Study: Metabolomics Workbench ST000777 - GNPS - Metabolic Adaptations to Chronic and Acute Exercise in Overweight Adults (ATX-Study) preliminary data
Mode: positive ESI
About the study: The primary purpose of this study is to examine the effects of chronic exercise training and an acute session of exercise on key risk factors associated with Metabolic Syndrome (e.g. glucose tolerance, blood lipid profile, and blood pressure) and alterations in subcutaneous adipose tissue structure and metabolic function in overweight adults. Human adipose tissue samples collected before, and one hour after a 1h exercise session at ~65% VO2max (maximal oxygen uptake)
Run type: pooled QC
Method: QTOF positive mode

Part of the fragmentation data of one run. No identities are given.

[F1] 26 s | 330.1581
above 40% of base peak: 295.229	313.143	330.160. 10-40%: 91.054	149.024	205.088. below 10%: 98.988.

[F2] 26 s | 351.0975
above 40% of base peak: 252.922. 10-40%: 269.031. below 10%: 268.988	334.223.

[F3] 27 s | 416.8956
above 40% of base peak: 176.876	318.924. below 10%: 138.938.

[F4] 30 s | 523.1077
above 40% of base peak: 425.135. 10-40%: 425.158. below 10%: 487.333	505.360.

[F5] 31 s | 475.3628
above 40% of base peak: 376.260	475.363. below 10%: 88.114	89.115	100.112	209.131	218.120	275.175	292.211	293.188	302.184	387.160	415.218.

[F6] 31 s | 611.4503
above 40% of base peak: 376.261	611.453. 10-40%: 219.171. below 10%: 203.136	219.186	225.132	235.225	356.067	376.281.

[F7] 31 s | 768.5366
above 40% of base peak: 376.260	393.287. 10-40%: 768.539. below 10%: 751.509.

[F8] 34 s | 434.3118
above 40% of base peak: 417.220	434.314. 10-40%: 59.064. below 10%: 105.072	107.090	119.086	120.088	121.092	129.051	133.065	135.081	136.082	137.091	281.134	283.140	376.264	389.182	389.195.

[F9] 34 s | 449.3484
above 40% of base peak: 449.350. 10-40%: 376.273. below 10%: 74.098	432.204.

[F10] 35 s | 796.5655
above 40% of base peak: 376.259	409.163	410.166	421.317. 10-40%: 796.574. below 10%: 382.269	387.189	398.221	404.219	414.212	421.229.

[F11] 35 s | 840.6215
above 40% of base peak: 453.167	454.173. 10-40%: 425.135	426.141	463.364	464.369	465.369	840.627. below 10%: 88.114.

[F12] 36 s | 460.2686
above 40% of base peak: 415.214	460.267. 10-40%: 119.084	135.081. below 10%: 91.052	107.088	281.132	295.117.
